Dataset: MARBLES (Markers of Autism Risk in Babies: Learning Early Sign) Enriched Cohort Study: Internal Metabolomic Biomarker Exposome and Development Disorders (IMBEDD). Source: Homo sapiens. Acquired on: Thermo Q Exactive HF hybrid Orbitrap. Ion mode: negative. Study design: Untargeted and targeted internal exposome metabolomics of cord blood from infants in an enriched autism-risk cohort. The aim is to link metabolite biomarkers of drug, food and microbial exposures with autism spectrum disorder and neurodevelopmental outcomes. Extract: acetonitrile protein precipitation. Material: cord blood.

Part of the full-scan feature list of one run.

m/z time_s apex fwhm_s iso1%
105.019 35 3.3e6 6 -
225.062 35 3.0e6 5 13
239.049 35 2.6e6 12 -
459.112 35 2.6e6 3 12
419.063 35 1.8e6 3 -
365.008 35 1.5e6 4 -
416.099 35 1.3e6 2 -
209.031 35 1.3e6 4 -
255.080 35 1.0e6 6 -
454.046 35 9.7e5 3 -
935.184 35 8.8e5 5 70
514.111 35 8.1e5 2 -
177.004 35 7.0e5 5 -
215.068 35 1.5e7 6 -
96.960 35 1.5e7 6 -
191.020 35 1.3e7 5 8
343.995 35 8.5e6 6 12
515.114 35 5.9e6 2 10
146.046 35 5.6e6 3 9
132.030 35 5.4e6 6 7
233.078 35 5.2e6 6 -
509.094 35 4.3e6 2 15
96.970 35 4.0e6 6 -
292.081 35 3.0e6 6 -
112.937 35 2.5e6 4 -
165.041 35 1.6e6 5 -
379.972 35 1.2e6 3 -
283.044 35 1.2e6 2 -
277.024 35 8.3e5 2 -
98.956 35 7.3e5 5 -
695.181 35 6.9e5 1 -
273.073 35 6.9e5 2 -
88.041 35 6.6e5 2 -
117.211 35 5.4e6 1 -
254.043 35 1.6e6 4 -
207.015 35 1.4e6 5 -
238.580 35 1.3e6 12 -
132.946 35 1.3e6 3 -
475.100 35 1.2e6 2 -
499.137 35 8.2e5 3 -
174.041 35 7.3e5 4 -
175.073 35 7.2e5 4 -
493.117 35 7.0e5 2 -
212.003 35 5.5e6 4 -
257.054 35 2.3e6 3 -
118.051 35 2.1e6 5 -
181.039 35 1.4e6 4 -
117.188 35 1.3e6 2 -
101.025 35 1.2e6 12 -
342.000 35 7.8e5 2 -
225.065 35 7.2e5 10 -
117.169 35 7.2e5 2 -
135.030 36 9.4e6 5 -
145.062 36 8.3e6 5 5
267.001 36 3.1e6 3 -
265.003 36 2.7e6 4 -
643.105 36 2.6e6 2 31
258.982 36 2.2e6 3 -
260.980 36 2.1e6 4 -
605.157 36 1.4e6 2 -
232.561 36 1.3e6 4 -
411.032 36 1.1e6 2 -
254.080 36 1.0e6 5 -
171.078 36 9.3e5 7 -
295.121 36 9.0e5 8 -
234.008 36 8.4e5 5 -
203.997 36 7.6e5 5 -
438.081 36 6.8e5 1 -
173.009 36 6.6e5 4 -
89.025 36 1.5e8 5 3
124.008 36 7.3e6 5 -
117.190 36 2.0e6 2 -
627.140 36 1.5e6 1 -
665.087 36 1.5e6 2 -
225.055 36 1.3e6 4 -
219.046 36 1.3e6 5 -
627.127 36 9.6e5 2 -
151.063 36 9.3e5 5 -
573.073 36 9.0e5 2 -
411.043 36 8.8e5 1 -
521.118 36 8.6e5 2 -
493.129 36 8.5e5 2 -
499.149 36 7.8e5 3 -
131.046 36 7.6e5 2 -
567.054 36 6.9e5 2 -
167.021 36 2.5e7 8 5
349.043 36 5.8e6 2 10
222.047 36 5.6e6 7 -
386.990 36 3.6e6 2 -
154.062 36 1.9e6 11 -
401.117 36 1.1e6 5 -
237.050 36 1.0e6 5 -
336.051 36 9.4e5 3 -
407.137 36 9.4e5 4 -
193.036 36 8.4e5 4 -
129.020 36 8.1e5 4 -
212.878 36 7.8e5 1 -
163.025 36 7.7e5 4 -
104.035 36 7.4e5 3 -
223.111 36 7.3e5 6 -
170.834 36 7.1e5 3 -
215.033 36 1.6e8 8 7
313.066 36 2.6e7 3 11
371.025 36 8.2e6 2 10
128.035 36 5.9e6 6 -
159.025 36 3.7e6 2 12
217.049 36 2.9e6 5 -
335.035 36 1.9e6 5 -
263.104 36 1.8e6 6 -
272.992 36 1.7e6 6 -
154.919 36 1.6e6 2 -
392.994 36 1.5e6 4 -
154.929 36 1.3e6 4 -
336.971 36 1.2e6 4 -
371.012 36 1.1e6 3 -
147.030 36 1.1e6 5 -
388.987 36 9.2e5 3 -
204.995 36 8.9e5 4 -
161.009 36 7.1e5 4 -
221.053 37 2.3e8 8 0
220.050 37 1.7e7 7 -
125.001 37 6.6e6 6 -
351.013 37 5.4e6 5 14
126.998 37 3.1e6 6 -
119.035 37 2.7e6 5 -
133.014 37 2.6e6 4 -
117.208 37 2.5e6 3 -
199.038 37 2.3e6 8 -
87.009 37 2.2e6 11 -
117.207 37 2.1e6 1 -
279.039 37 1.9e6 5 -
181.966 37 1.8e6 5 -
338.968 37 1.4e6 3 -
466.930 37 1.3e6 3 -
332.948 37 1.1e6 1 -
330.951 37 9.1e5 2 -
526.885 37 9.1e5 2 -
444.948 37 9.0e5 2 -
394.991 37 8.9e5 2 -
222.989 37 8.9e5 6 -
281.036 37 6.7e5 3 -
157.028 37 1.3e7 9 -
335.048 37 6.3e6 4 -
393.007 37 4.1e6 4 14
369.069 37 4.0e6 5 19
247.083 37 4.0e6 15 -
178.051 37 3.0e6 6 -
450.965 37 2.6e6 4 -
253.065 37 2.4e6 8 -
428.983 37 2.4e6 2 -
408.972 37 1.9e6 4 -
117.188 37 1.8e6 2 -
452.962 37 1.5e6 3 -
430.980 37 1.5e6 2 -
218.104 37 1.5e6 4 -
149.046 37 1.3e6 5 -
281.009 37 1.3e6 6 -
508.924 37 1.3e6 3 -
510.920 37 1.0e6 4 -
385.064 37 1.0e6 6 -
381.041 37 9.6e5 6 -
201.035 37 8.9e5 4 -
410.969 37 8.9e5 2 -
203.890 37 7.2e5 2 -
642.803 37 6.8e5 2 -
431.202 37 6.7e5 5 -
204.034 37 6.6e5 6 -
208.846 37 6.9e6 4 -
212.840 37 4.5e6 4 -
238.078 37 4.2e6 14 -
154.881 37 3.7e6 5 -
117.231 37 2.7e6 2 -
202.998 37 2.6e6 4 -
254.073 37 2.3e6 14 -
468.927 37 1.2e6 2 -
450.953 37 8.8e5 2 -
191.056 37 8.6e5 3 -
189.041 37 8.5e5 2 -
524.888 37 7.9e5 3 -
357.030 37 7.2e5 4 -
274.792 37 7.2e5 4 -
396.926 37 7.0e5 2 -
590.862 37 6.8e5 3 -
150.887 37 1.1e7 5 -
210.843 37 8.8e6 5 -
266.804 37 8.4e6 4 -
117.211 37 5.3e6 3 -
502.633 37 1.3e6 3 -
560.593 37 1.1e6 3 -
446.671 37 8.7e5 4 -
268.801 38 1.4e7 4 -
152.884 38 1.1e7 5 -
326.760 38 4.8e6 4 -
328.757 38 4.4e6 4 -
324.763 38 3.2e6 3 -
386.716 38 2.1e6 4 -
397.018 38 1.3e6 6 -
388.713 38 1.3e6 3 -
89.030 38 1.2e6 6 -
408.981 38 1.1e6 6 -
382.722 38 1.1e6 3 -
253.041 38 8.6e5 6 -
468.834 38 8.5e5 3 -
274.989 38 8.2e5 4 -
280.612 38 7.3e5 1 -
446.954 38 6.9e5 3 -
270.798 38 8.9e6 4 -
117.209 38 5.8e6 3 -
384.719 38 2.6e6 3 -
329.039 38 2.0e6 7 -
330.754 38 1.8e6 4 -
444.674 38 1.3e6 3 -
562.590 38 1.1e6 3 -
500.636 38 1.1e6 3 -
504.630 38 1.0e6 3 -
117.169 38 9.0e5 6 -
808.403 38 6.8e5 2 -
92.928 38 6.3e7 3 -
246.577 38 4.1e6 14 -
272.795 38 3.0e6 4 -
400.693 38 2.3e6 4 -
442.677 38 1.6e6 3 -
518.607 38 1.6e6 4 -
520.604 38 1.4e6 4 -
117.205 38 1.1e6 3 -
117.229 38 9.9e5 4 -
568.880 38 8.2e5 2 -
812.397 38 7.7e5 2 -
810.400 38 7.5e5 3 -
468.936 38 6.8e5 5 -
344.731 39 3.3e6 4 -
279.012 39 2.2e6 4 -
117.189 39 2.0e6 2 -
460.649 39 1.9e6 4 -
578.563 39 1.8e6 4 -
594.537 39 1.7e6 3 -
264.898 39 1.5e6 4 -
516.610 39 1.4e6 3 -
398.696 39 1.2e6 4 -
320.859 39 1.1e6 4 -
466.939 39 1.0e6 6 -
826.374 39 8.7e5 3 -
444.957 39 7.9e5 4 -
284.775 39 7.7e6 5 -
342.734 39 4.5e6 4 -
282.778 39 4.1e6 5 -
117.230 39 2.4e6 3 -
288.769 39 2.3e6 4 -
576.566 39 2.0e6 4 -
247.073 39 1.8e6 10 -
228.814 39 1.7e6 5 -
346.728 39 1.6e6 4 -
458.651 39 1.5e6 4 -
592.540 39 1.5e6 4 -
574.569 39 1.5e6 3 -
360.705 39 1.4e6 4 -
386.998 39 1.3e6 6 -
476.622 39 1.1e6 3 -
536.578 39 9.5e5 3 -
356.711 39 7.2e5 4 -
94.925 39 4.7e7 6 -
286.772 39 4.7e6 5 -
226.817 39 3.8e6 4 -
402.690 39 2.3e6 4 -
206.939 39 2.0e6 5 -
404.687 39 1.3e6 4 -
462.645 39 1.1e6 4 -
139.017 39 1.1e6 7 -
170.855 39 9.8e5 4 -
112.896 39 9.5e5 5 -
380.815 39 8.6e5 4 -
828.371 39 8.6e5 3 -
222.869 39 8.4e5 5 -
610.513 39 7.6e5 3 -
558.596 39 6.9e5 3 -
247.078 39 6.6e5 7 -
117.209 39 3.0e6 1 -
340.737 39 2.3e6 4 -
418.664 39 1.5e6 3 -
416.667 39 1.4e6 4 -
298.752 39 1.2e6 4 -
534.581 39 1.1e6 4 -
338.830 39 8.8e5 4 -
666.776 39 8.3e5 7 -
532.584 39 7.8e5 3 -
478.619 39 7.3e5 4 -
148.980 40 6.9e6 6 -
224.820 40 2.8e6 5 -
336.789 40 1.3e6 4 -
322.856 40 1.2e6 4 -
590.543 40 1.1e6 4 -
474.625 40 1.1e6 3 -
596.534 40 1.0e6 4 -
580.561 40 1.0e6 4 -
280.872 40 9.3e5 3 -
104.044 40 7.2e5 6 -
394.748 40 7.1e5 2 -
158.031 40 6.6e5 5 -
96.922 40 7.6e6 6 -
204.942 40 3.1e6 5 -
276.833 40 2.7e6 4 -
278.830 40 2.6e6 5 -
168.858 40 2.3e6 5 -
166.861 40 2.1e6 5 -
247.585 40 1.1e6 11 -
92.912 40 9.3e5 6 -
338.786 40 8.8e5 4 -
225.562 40 8.8e5 9 -
420.661 40 7.6e5 3 -
362.702 40 7.2e5 3 -
842.350 40 7.1e5 3 -
117.232 40 2.3e6 2 -
262.900 40 1.9e6 4 -
358.708 40 1.8e6 4 -
354.760 40 1.1e6 4 -
242.791 40 8.6e5 4 -
162.996 40 7.4e5 6 -
288.903 40 7.0e5 5 -
606.517 40 6.8e5 2 -
332.885 40 6.8e5 5 -
110.899 40 5.2e6 5 -
300.749 40 2.4e6 3 -
160.999 40 2.4e6 6 -
302.746 40 1.4e6 4 -
189.012 40 1.1e6 7 -
336.833 40 9.2e5 4 -
396.789 40 9.0e5 3 -
608.514 40 8.8e5 4 -
295.121 40 7.3e5 4 -
146.983 41 2.0e7 6 -
108.902 41 7.6e6 6 -
225.060 41 3.0e6 5 -
218.874 41 2.6e6 5 -
220.871 41 2.5e6 5 -
352.763 41 1.7e6 4 -
162.913 41 1.6e6 6 -
214.971 41 1.5e6 6 -
278.875 41 8.8e5 4 -
215.054 41 8.5e5 3 -
334.792 41 7.7e5 4 -
176.890 41 7.1e5 4 -
162.957 41 1.9e6 4 -
280.827 41 1.7e6 5 -
234.848 41 1.6e6 4 -
350.766 41 1.1e6 3 -
330.888 41 7.9e5 4 -
410.722 41 7.0e5 4 -
110.900 41 6.6e5 6 -
238.843 41 6.6e5 3 -
294.804 41 2.9e6 4 -
288.620 41 1.3e6 9 -
308.781 41 8.7e5 3 -
412.719 41 7.9e5 2 -
290.856 41 7.3e5 2 -
370.734 41 6.8e5 2 -
188.987 41 3.7e6 4 -
187.015 41 2.5e6 6 -
292.807 41 2.3e6 4 -
160.916 41 2.1e6 6 -
117.056 41 2.1e6 10 -
117.190 41 1.9e6 2 -
266.018 41 1.8e6 1 -
272.929 41 1.6e6 5 -
310.778 41 1.0e6 5 -
468.837 41 9.7e5 5 -
254.623 41 9.6e5 4 -
346.862 41 8.1e5 2 -
117.237 41 8.0e5 2 -
147.987 41 6.9e5 5 -
239.086 42 2.5e7 14 23
246.075 42 1.7e7 15 -
103.040 42 1.4e7 13 -
245.067 42 1.3e7 15 25
117.211 42 5.9e6 3 -
236.845 42 1.9e6 4 -
286.862 42 1.7e6 4 -
391.051 42 1.6e6 6 -
351.022 42 1.4e6 8 -
362.792 42 1.1e6 3 -
360.795 42 9.2e5 3 -
368.737 42 9.1e5 3 -
188.046 42 8.3e5 4 -
344.821 42 7.8e5 3 -
393.048 42 7.4e5 7 -
318.810 42 6.9e5 2 -
224.980 42 6.7e5 6 -
224.062 42 3.4e7 15 21
275.108 42 2.4e7 3 4
214.094 42 2.2e7 5 4
429.196 42 2.0e7 13 23
367.123 42 6.7e6 7 -
279.615 42 5.5e6 7 32
201.038 42 3.5e6 4 -
213.087 42 3.5e6 9 30
296.801 42 1.6e6 4 -
197.043 42 1.5e6 5 -
117.188 42 1.5e6 1 -
230.900 42 1.4e6 4 -
91.029 42 1.2e6 11 -
289.041 42 1.1e6 4 -
